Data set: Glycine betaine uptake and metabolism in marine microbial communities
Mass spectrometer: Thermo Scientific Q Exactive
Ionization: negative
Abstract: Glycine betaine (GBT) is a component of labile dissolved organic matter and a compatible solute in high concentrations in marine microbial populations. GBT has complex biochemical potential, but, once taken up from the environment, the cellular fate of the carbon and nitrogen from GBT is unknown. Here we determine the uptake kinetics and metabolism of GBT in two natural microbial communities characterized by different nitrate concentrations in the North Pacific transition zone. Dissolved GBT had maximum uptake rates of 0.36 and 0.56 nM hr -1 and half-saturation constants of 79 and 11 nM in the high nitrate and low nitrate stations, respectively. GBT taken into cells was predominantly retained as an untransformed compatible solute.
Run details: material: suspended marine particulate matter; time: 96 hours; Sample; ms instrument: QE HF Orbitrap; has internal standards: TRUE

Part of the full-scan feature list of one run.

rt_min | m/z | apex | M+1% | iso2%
4.93 | 107.043 | 2.0e5 | - | -
4.93 | 133.051 | 2.0e5 | - | -
4.94 | 246.930 | 1.1e5 | - | -
4.96 | 129.091 | 9.7e4 | - | -
4.97 | 93.000 | 5.5e5 | - | -
4.99 | 103.998 | 1.1e5 | - | -
4.99 | 178.026 | 1.0e5 | - | -
5.01 | 91.029 | 5.4e5 | - | -
5.01 | 82.040 | 5.2e5 | - | -
5.01 | 82.029 | 3.9e5 | - | -
5.01 | 136.051 | 2.8e5 | - | -
5.01 | 81.045 | 2.7e5 | - | -
5.01 | 163.062 | 2.6e5 | - | -
5.01 | 68.013 | 2.5e5 | - | -
5.01 | 138.066 | 2.2e5 | - | -
5.01 | 124.051 | 1.5e5 | - | -
5.01 | 110.035 | 1.5e5 | - | -
5.01 | 107.024 | 1.4e5 | - | -
5.01 | 336.328 | 1.3e5 | - | -
5.01 | 99.019 | 1.2e5 | - | -
5.02 | 61.027 | 3.1e5 | - | -
5.02 | 214.079 | 1.8e5 | - | -
5.02 | 357.062 | 1.5e5 | - | -
5.02 | 117.018 | 1.1e5 | - | -
5.04 | 60.981 | 4.1e5 | - | -
5.04 | 138.019 | 1.3e5 | - | -
5.05 | 60.967 | 2.9e5 | - | -
5.05 | 80.011 | 1.9e5 | - | -
5.07 | 214.081 | 3.0e5 | - | -
5.07 | 180.957 | 1.5e5 | - | -
5.07 | 140.965 | 1.1e5 | - | -
5.07 | 105.935 | 9.0e4 | - | -
5.12 | 339.904 | 5.2e5 | - | -
5.12 | 162.959 | 2.7e5 | - | -
5.12 | 193.050 | 2.0e5 | - | -
5.13 | 114.935 | 5.5e5 | - | -
5.15 | 76.969 | 2.1e5 | - | -
5.15 | 228.019 | 2.0e5 | - | -
5.16 | 105.045 | 3.7e5 | - | -
5.16 | 228.932 | 2.5e5 | - | -
5.16 | 154.087 | 1.3e5 | - | -
5.18 | 120.056 | 5.4e5 | - | -
5.18 | 130.040 | 5.0e5 | - | -
5.18 | 145.051 | 4.9e5 | - | -
5.18 | 157.051 | 4.1e5 | - | -
5.18 | 134.035 | 3.4e5 | - | -
5.18 | 136.051 | 2.9e5 | - | -
5.18 | 133.051 | 2.7e5 | - | -
5.18 | 186.078 | 2.6e5 | - | -
5.18 | 227.202 | 1.2e5 | - | -
5.18 | 100.039 | 1.1e5 | - | -
5.19 | 114.935 | 6.2e5 | - | -
5.19 | 63.999 | 1.6e5 | - | -
5.21 | 122.966 | 2.2e5 | - | -
5.21 | 147.067 | 1.4e5 | - | -
5.21 | 124.051 | 1.0e5 | - | -
5.23 | 82.040 | 6.7e5 | - | -
5.23 | 92.024 | 4.0e5 | - | -
5.23 | 111.055 | 2.6e5 | - | -
5.23 | 110.035 | 2.2e5 | - | -
5.23 | 99.019 | 1.7e5 | - | -
5.23 | 162.067 | 1.4e5 | - | -
5.26 | 61.027 | 3.1e5 | - | -
5.26 | 61.991 | 1.4e5 | - | -
5.27 | 102.055 | 1.2e5 | - | -
5.27 | 101.023 | 8.1e4 | - | -
5.29 | 61.004 | 2.3e5 | - | -
5.29 | 228.024 | 1.1e5 | - | -
5.32 | 180.093 | 3.7e5 | - | -
5.32 | 157.051 | 1.4e5 | - | -
5.32 | 166.957 | 1.0e5 | - | -
5.32 | 103.998 | 7.8e4 | - | -
5.33 | 154.087 | 8.6e4 | - | -
5.35 | 146.024 | 1.1e5 | - | -
5.37 | 114.935 | 4.8e5 | - | -
5.37 | 249.970 | 2.4e5 | - | -
5.38 | 129.091 | 1.2e5 | - | -
5.40 | 261.096 | 3.5e5 | - | -
5.40 | 107.043 | 2.0e5 | - | -
5.40 | 74.993 | 1.9e5 | - | -
5.40 | 164.035 | 1.8e5 | - | -
5.40 | 94.029 | 1.1e5 | - | -
5.41 | 178.080 | 2.0e5 | - | -
5.41 | 114.019 | 1.5e5 | - | -
5.41 | 239.140 | 1.1e5 | - | -
5.43 | 135.043 | 1.4e5 | - | -
5.43 | 112.998 | 1.2e5 | - | -
5.46 | 199.037 | 1.7e5 | - | -
5.46 | 103.998 | 1.3e5 | - | -
5.47 | 188.939 | 2.4e5 | - | -
5.47 | 194.905 | 1.4e5 | - | -
5.49 | 180.090 | 2.0e5 | - | -
5.49 | 102.055 | 1.1e5 | - | -
5.50 | 135.097 | 1.5e5 | - | -
5.50 | 146.965 | 9.8e4 | - | -
5.53 | 90.970 | 1.5e5 | - | -
5.53 | 63.999 | 1.4e5 | - | -
5.53 | 325.185 | 1.4e5 | - | -
5.55 | 60.974 | 1.6e5 | - | -
5.55 | 239.140 | 1.5e5 | - | -
5.56 | 60.967 | 2.0e5 | - | -
5.58 | 95.979 | 1.4e5 | - | -
5.58 | 118.040 | 1.4e5 | - | -
5.58 | 166.957 | 9.9e4 | - | -
5.59 | 227.201 | 1.6e5 | - | -
5.66 | 131.035 | 4.6e5 | - | -
5.66 | 121.051 | 4.5e5 | - | -
5.66 | 157.051 | 3.8e5 | - | -
5.66 | 159.067 | 2.7e5 | - | -
5.66 | 134.035 | 2.6e5 | - | -
5.66 | 175.062 | 1.9e5 | - | -
5.67 | 145.051 | 5.8e5 | - | -
5.67 | 120.056 | 5.1e5 | - | -
5.67 | 105.045 | 3.6e5 | - | -
5.67 | 61.027 | 3.1e5 | - | -
5.67 | 186.078 | 2.8e5 | - | -
5.67 | 154.087 | 1.3e5 | - | -
5.69 | 92.024 | 5.9e5 | - | -
5.69 | 82.029 | 4.4e5 | - | -
5.69 | 123.055 | 4.3e5 | - | -
5.69 | 150.066 | 4.2e5 | - | -
5.69 | 148.051 | 3.8e5 | - | -
5.69 | 133.051 | 3.6e5 | - | -
5.69 | 111.055 | 3.1e5 | - | -
5.69 | 163.062 | 3.0e5 | - | -
5.69 | 107.024 | 2.1e5 | - | -
5.69 | 114.019 | 1.4e5 | - | -
5.73 | 90.970 | 1.1e5 | - | -
5.76 | 114.935 | 6.0e5 | - | -
5.76 | 61.004 | 2.5e5 | - | -
5.78 | 95.983 | 4.5e5 | - | -
5.78 | 115.039 | 1.2e5 | - | -
5.79 | 135.944 | 3.8e5 | - | -
5.79 | 61.017 | 2.6e5 | - | -
5.79 | 228.016 | 1.9e5 | - | -
5.79 | 60.967 | 1.6e5 | - | -
5.81 | 112.998 | 1.2e5 | - | -
5.83 | 61.027 | 3.4e5 | - | -
5.83 | 79.956 | 1.4e5 | - | -
5.83 | 118.040 | 1.3e5 | - | -
5.83 | 105.935 | 1.1e5 | - | -
5.84 | 136.051 | 1.9e5 | - | -
5.84 | 91.039 | 1.4e5 | - | -
5.86 | 61.991 | 1.4e5 | - | -
5.86 | 110.035 | 1.3e5 | - | -
5.86 | 141.000 | 1.0e5 | - | -
5.87 | 60.957 | 3.3e5 | - | -
5.87 | 174.002 | 8.5e4 | - | -
5.89 | 61.004 | 3.3e5 | - | -
5.89 | 154.086 | 1.2e5 | - | -
5.90 | 96.976 | 1.5e5 | - | -
5.93 | 146.024 | 1.2e5 | - | -
5.93 | 185.970 | 8.1e4 | - | -
5.95 | 132.056 | 4.1e5 | - | -
5.95 | 99.925 | 9.6e4 | - | -
5.96 | 136.051 | 2.4e5 | - | -
5.96 | 60.973 | 1.3e5 | - | -
5.98 | 171.067 | 2.4e5 | - | -
5.98 | 118.040 | 2.2e5 | - | -
5.98 | 157.051 | 1.5e5 | - | -
5.98 | 129.091 | 1.3e5 | - | -
5.99 | 138.066 | 1.7e5 | - | -
6.01 | 135.065 | 2.0e5 | - | -
6.01 | 114.019 | 1.2e5 | - | -
6.02 | 243.062 | 1.0e5 | - | -
6.04 | 60.870 | 5.8e5 | - | -
6.04 | 110.035 | 1.2e5 | - | -
6.07 | 114.935 | 6.5e5 | - | -
6.07 | 63.999 | 1.3e5 | - | -
6.07 | 140.985 | 1.3e5 | - | -
6.08 | 111.019 | 2.6e5 | - | -
6.08 | 184.007 | 2.1e5 | - | -
6.08 | 130.040 | 2.0e5 | - | -
6.08 | 60.978 | 2.0e5 | - | -
6.08 | 177.077 | 1.3e5 | - | -
6.08 | 115.039 | 1.2e5 | - | -
6.08 | 325.185 | 1.1e5 | - | -
6.08 | 138.019 | 9.3e4 | - | -
6.10 | 132.056 | 6.1e5 | - | -
6.10 | 82.040 | 5.2e5 | - | -
6.10 | 92.024 | 3.3e5 | - | -
6.10 | 133.051 | 2.4e5 | - | -
6.10 | 118.040 | 2.2e5 | - | -
6.10 | 136.051 | 2.2e5 | - | -
6.10 | 186.078 | 2.0e5 | - | -
6.10 | 95.024 | 1.9e5 | - | -
6.10 | 124.051 | 1.7e5 | - | -
6.10 | 228.017 | 1.3e5 | - | -
6.10 | 112.985 | 1.0e5 | - | -
6.13 | 147.067 | 1.6e5 | - | -
6.15 | 92.049 | 1.7e5 | - | -
6.15 | 141.000 | 1.2e5 | - | -
6.18 | 61.010 | 1.2e5 | - | -
6.19 | 60.870 | 6.2e5 | - | -
6.21 | 238.128 | 8.3e4 | - | -
6.21 | 129.055 | 8.3e4 | - | -
6.22 | 145.051 | 4.8e5 | - | -
6.22 | 68.013 | 3.2e5 | - | -
6.22 | 103.998 | 1.5e5 | - | -
6.22 | 112.998 | 8.7e4 | - | -
6.24 | 114.935 | 5.1e5 | - | -
6.25 | 60.973 | 1.2e5 | - | -
6.25 | 336.327 | 1.1e5 | - | -
6.27 | 139.058 | 5.1e5 | - | -
6.27 | 87.008 | 8.8e4 | - | -
6.28 | 61.017 | 1.7e5 | - | -
6.30 | 60.980 | 4.1e5 | - | -
6.30 | 61.005 | 3.9e5 | - | -
6.31 | 60.978 | 1.5e5 | - | -
6.31 | 128.034 | 6.0e4 | - | -
6.33 | 114.935 | 6.4e5 | - | -
6.33 | 152.001 | 4.3e5 | - | -
6.33 | 105.935 | 1.3e5 | - | -
6.33 | 138.019 | 1.1e5 | - | -
6.38 | 157.011 | 9.4e4 | - | -
6.39 | 154.087 | 1.1e5 | - | -
6.41 | 136.051 | 3.6e5 | - | -
6.41 | 293.176 | 3.4e5 | - | -
6.41 | 219.044 | 1.5e5 | - | -
6.42 | 311.169 | 1.6e5 | - | -
6.44 | 61.027 | 2.8e5 | - | -
6.44 | 141.001 | 1.2e5 | - | -
6.44 | 146.024 | 9.2e4 | - | -
6.45 | 112.998 | 1.0e5 | - | -
6.45 | 156.102 | 1.0e5 | - | -
6.51 | 60.979 | 2.3e5 | - | -
6.53 | 237.124 | 5.2e5 | - | -
6.54 | 148.051 | 6.7e5 | - | -
6.54 | 81.045 | 6.3e5 | - | -
6.54 | 163.062 | 6.3e5 | - | -
6.54 | 121.051 | 6.1e5 | - | -
6.54 | 68.013 | 6.1e5 | - | -
6.54 | 105.045 | 5.9e5 | - | -
6.54 | 150.066 | 5.6e5 | - | -
6.54 | 110.035 | 5.5e5 | - | -
6.54 | 134.035 | 5.0e5 | - | -
6.54 | 133.051 | 5.0e5 | - | -
6.54 | 111.055 | 4.9e5 | - | -
6.54 | 130.040 | 4.8e5 | - | -
6.54 | 138.066 | 4.8e5 | - | -
6.54 | 147.067 | 4.8e5 | - | -
6.54 | 186.078 | 4.4e5 | - | -
6.54 | 124.051 | 4.2e5 | - | -
6.54 | 157.051 | 4.2e5 | - | -
6.54 | 171.067 | 4.2e5 | - | -
6.54 | 86.024 | 4.1e5 | - | -
6.54 | 134.071 | 3.6e5 | - | -
6.54 | 65.997 | 3.6e5 | - | -
6.54 | 122.035 | 3.6e5 | - | -
6.54 | 118.040 | 3.4e5 | - | -
6.54 | 95.024 | 3.2e5 | - | -
6.54 | 96.056 | 3.2e5 | - | -
6.54 | 177.077 | 3.1e5 | - | -
6.54 | 189.078 | 3.0e5 | - | -
6.54 | 99.019 | 2.6e5 | - | -
6.54 | 198.078 | 2.3e5 | - | -
6.54 | 135.067 | 2.2e5 | - | -
6.54 | 96.008 | 1.3e5 | - | -
6.56 | 82.029 | 5.6e5 | - | -
6.56 | 61.017 | 2.2e5 | - | -
6.56 | 114.019 | 1.9e5 | - | -
6.59 | 131.035 | 4.4e5 | - | -
6.61 | 61.027 | 3.0e5 | - | -
6.62 | 336.328 | 1.2e5 | - | -
6.64 | 60.967 | 2.4e5 | - | -
6.64 | 63.999 | 1.3e5 | - | -
6.64 | 100.039 | 1.2e5 | - | -
6.64 | 140.965 | 1.2e5 | - | -
6.65 | 162.959 | 2.3e5 | - | -
6.65 | 214.080 | 2.2e5 | - | -
6.67 | 294.904 | 1.4e5 | - | -
6.67 | 170.118 | 9.2e4 | - | -
6.68 | 188.939 | 2.4e5 | - | -
6.68 | 129.091 | 1.9e5 | - | -
6.68 | 138.019 | 9.1e4 | - | -
6.71 | 61.998 | 2.0e5 | - | -
6.71 | 146.024 | 1.5e5 | - | -
6.71 | 141.000 | 1.0e5 | - | -
6.73 | 61.004 | 5.8e5 | - | -
6.76 | 228.932 | 2.9e5 | - | -
6.78 | 95.024 | 1.4e5 | - | -
6.81 | 61.036 | 3.5e5 | - | -
6.81 | 60.974 | 1.6e5 | - | -
6.82 | 146.965 | 1.0e5 | - | -
6.84 | 246.930 | 1.3e5 | - | -
6.89 | 164.071 | 2.9e5 | - | -
6.92 | 114.935 | 5.0e5 | - | -
6.93 | 61.027 | 2.3e5 | - | -
6.93 | 228.013 | 1.9e5 | - | -
6.93 | 63.999 | 1.3e5 | - | -
6.95 | 180.957 | 1.8e5 | - | -
6.97 | 111.055 | 2.1e5 | - | -
6.97 | 292.931 | 1.3e5 | - | -
6.98 | 121.051 | 4.2e5 | - | -
6.98 | 131.035 | 3.9e5 | - | -
6.98 | 163.062 | 3.5e5 | - | -
6.98 | 68.013 | 1.9e5 | - | -
6.98 | 336.327 | 1.5e5 | - | -
6.98 | 161.978 | 1.0e5 | - | -
7.00 | 61.027 | 3.0e5 | - | -
7.00 | 61.017 | 2.0e5 | - | -
7.00 | 126.995 | 1.9e5 | - | -
7.00 | 99.925 | 1.2e5 | - | -
7.01 | 213.073 | 1.6e5 | - | -
7.04 | 61.037 | 1.4e5 | - | -
7.04 | 227.201 | 1.3e5 | - | -
7.06 | 63.999 | 1.4e5 | - | -
7.07 | 154.087 | 1.2e5 | - | -
7.09 | 92.049 | 1.4e5 | - | -
7.12 | 95.979 | 1.3e5 | - | -
7.14 | 131.035 | 6.7e5 | - | -
7.14 | 121.051 | 6.5e5 | - | -
7.14 | 118.040 | 6.0e5 | - | -
7.14 | 171.067 | 5.8e5 | - | -
7.14 | 157.051 | 5.2e5 | - | -
7.14 | 159.067 | 5.1e5 | - | -
7.14 | 134.035 | 5.1e5 | - | -
7.14 | 133.051 | 4.9e5 | - | -
7.14 | 186.078 | 4.7e5 | - | -
7.14 | 147.067 | 4.1e5 | - | -
7.14 | 60.947 | 4.0e5 | - | -
7.14 | 144.056 | 3.3e5 | - | -
7.14 | 173.082 | 2.9e5 | - | -
7.14 | 189.077 | 2.3e5 | - | -
7.15 | 252.938 | 1.5e5 | - | -
7.17 | 294.954 | 2.3e5 | - | -
7.17 | 316.936 | 1.2e5 | - | -
7.17 | 228.932 | 7.7e4 | - | -
7.18 | 138.066 | 1.4e5 | - | -
7.20 | 61.017 | 2.2e5 | - | -
7.22 | 60.870 | 6.3e5 | - | -
7.22 | 103.998 | 1.3e5 | - | -
7.23 | 114.935 | 4.4e5 | - | -
7.23 | 144.957 | 2.1e5 | - | -
7.23 | 204.963 | 1.5e5 | - | -
7.26 | 61.006 | 2.2e5 | - | -
7.26 | 122.975 | 1.8e5 | - | -
7.26 | 164.035 | 1.6e5 | - | -
7.28 | 126.997 | 5.8e5 | - | -
7.28 | 146.972 | 2.6e5 | - | -
7.29 | 95.979 | 9.9e4 | - | -
7.31 | 186.965 | 2.3e5 | - | -
7.31 | 146.024 | 1.7e5 | - | -
7.31 | 80.011 | 1.7e5 | - | -
7.33 | 79.956 | 3.6e5 | - | -
7.33 | 61.027 | 3.1e5 | - | -
7.33 | 165.019 | 3.1e5 | - | -
7.33 | 214.080 | 1.7e5 | - | -
7.33 | 270.936 | 9.4e4 | - | -
7.34 | 106.980 | 3.2e5 | - | -
7.34 | 115.039 | 1.1e5 | - | -
7.36 | 114.935 | 4.4e5 | - | -
7.37 | 65.013 | 6.2e5 | - | -
7.37 | 148.051 | 5.3e5 | - | -
7.37 | 107.043 | 5.0e5 | - | -
7.37 | 121.051 | 4.9e5 | - | -
7.37 | 136.051 | 4.8e5 | - | -
7.37 | 159.067 | 4.4e5 | - | -
7.37 | 68.013 | 4.4e5 | - | -
7.37 | 163.062 | 4.1e5 | - | -
7.37 | 105.045 | 4.1e5 | - | -
7.37 | 171.067 | 4.0e5 | - | -
7.37 | 123.055 | 3.9e5 | - | -
7.37 | 122.035 | 3.4e5 | - | -
7.37 | 150.066 | 3.1e5 | - | -
7.37 | 110.035 | 2.5e5 | - | -
7.37 | 95.024 | 2.5e5 | - | -
7.37 | 198.078 | 2.0e5 | - | -
7.37 | 177.077 | 2.0e5 | - | -
7.37 | 97.040 | 1.6e5 | - | -
7.37 | 172.062 | 1.6e5 | - | -
7.37 | 161.046 | 1.3e5 | - | -
7.37 | 102.055 | 1.0e5 | - | -
7.39 | 60.967 | 2.6e5 | - | -
7.39 | 209.969 | 2.2e5 | - | -
7.39 | 316.936 | 1.2e5 | - | -
7.39 | 72.992 | 9.3e4 | - | -
7.40 | 81.045 | 3.2e5 | - | -
7.40 | 111.055 | 2.5e5 | - | -
7.40 | 175.062 | 2.2e5 | - | -
7.40 | 162.066 | 2.0e5 | - | -
7.40 | 134.071 | 1.7e5 | - | -
7.40 | 125.990 | 1.6e5 | - | -
7.40 | 111.019 | 1.4e5 | - | -
7.40 | 239.140 | 1.4e5 | - | -
7.40 | 96.056 | 1.3e5 | - | -
7.40 | 108.056 | 8.2e4 | - | -
7.42 | 82.040 | 6.1e5 | - | -
7.42 | 294.941 | 9.9e4 | - | -
7.44 | 82.029 | 5.1e5 | - | -
7.44 | 123.901 | 1.8e5 | - | -
7.45 | 164.971 | 1.7e5 | - | -
7.45 | 138.019 | 8.9e4 | - | -
7.47 | 125.994 | 4.1e5 | - | -
7.48 | 141.001 | 1.2e5 | - | -
7.48 | 112.998 | 1.0e5 | - | -
7.50 | 89.023 | 1.1e5 | - | -
7.50 | 146.024 | 1.0e5 | - | -
7.54 | 61.004 | 2.4e5 | - | -
7.56 | 114.935 | 3.8e5 | - | -
